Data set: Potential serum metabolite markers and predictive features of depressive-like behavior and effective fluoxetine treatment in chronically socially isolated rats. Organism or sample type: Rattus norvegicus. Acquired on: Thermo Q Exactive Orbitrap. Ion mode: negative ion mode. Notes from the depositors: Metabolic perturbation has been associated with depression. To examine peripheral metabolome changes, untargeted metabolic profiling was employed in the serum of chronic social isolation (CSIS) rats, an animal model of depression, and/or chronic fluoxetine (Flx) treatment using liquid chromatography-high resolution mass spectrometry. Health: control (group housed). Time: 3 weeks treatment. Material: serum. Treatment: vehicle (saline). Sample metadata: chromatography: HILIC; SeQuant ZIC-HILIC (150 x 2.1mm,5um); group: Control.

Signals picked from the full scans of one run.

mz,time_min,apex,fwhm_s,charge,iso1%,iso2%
230.115,15.88,1.3e4,16,-,-,-
130.959,15.88,1.2e4,105,-,-,-
186.046,15.88,1.2e4,23,-,-,-
208.974,15.88,1.2e4,16,-,-,-
191.856,15.88,8.7e3,23,-,-,-
187.121,15.93,4.0e5,23,1,7,-
274.141,15.93,2.3e5,13,-,-,-
89.016,15.93,6.0e4,13,-,-,-
255.108,15.93,1.6e4,16,-,-,-
136.042,15.93,1.6e4,118,-,-,-
262.990,15.93,1.2e4,33,-,-,-
208.935,15.93,8.5e3,16,-,-,-
101.025,16.04,4.3e5,49,-,-,-
89.048,16.04,6.3e4,26,-,-,-
90.027,16.04,2.4e4,56,-,-,-
89.039,16.04,1.1e4,20,-,-,-
75.009,16.09,4.4e5,13,-,-,-
136.053,16.09,1.2e5,10,1,10,-
154.014,16.09,6.4e4,16,-,-,-
274.011,16.09,3.6e4,20,-,-,-
138.032,16.09,3.2e4,56,-,-,-
192.037,16.09,2.5e4,13,-,-,-
290.037,16.09,2.0e4,23,-,-,-
243.958,16.09,1.6e4,23,-,-,-
164.892,16.09,1.4e4,52,-,-,-
255.233,16.09,1.3e4,26,-,-,-
196.055,16.09,1.0e4,69,-,-,-
162.071,16.15,4.3e5,13,-,-,-
318.143,16.15,4.2e5,13,-,-,-
222.050,16.15,3.8e5,16,1,7,-
137.037,16.15,2.6e5,13,-,-,-
217.058,16.15,2.2e5,16,1,8,-
135.031,16.15,2.0e5,59,1,7,-
118.042,16.15,1.9e5,13,-,-,-
118.082,16.15,1.9e5,13,-,-,-
253.987,16.15,1.8e5,16,-,-,-
340.125,16.15,1.8e5,16,-,-,-
162.077,16.15,1.5e5,13,-,-,-
147.031,16.15,1.4e5,16,-,-,-
93.047,16.15,1.3e5,13,-,-,-
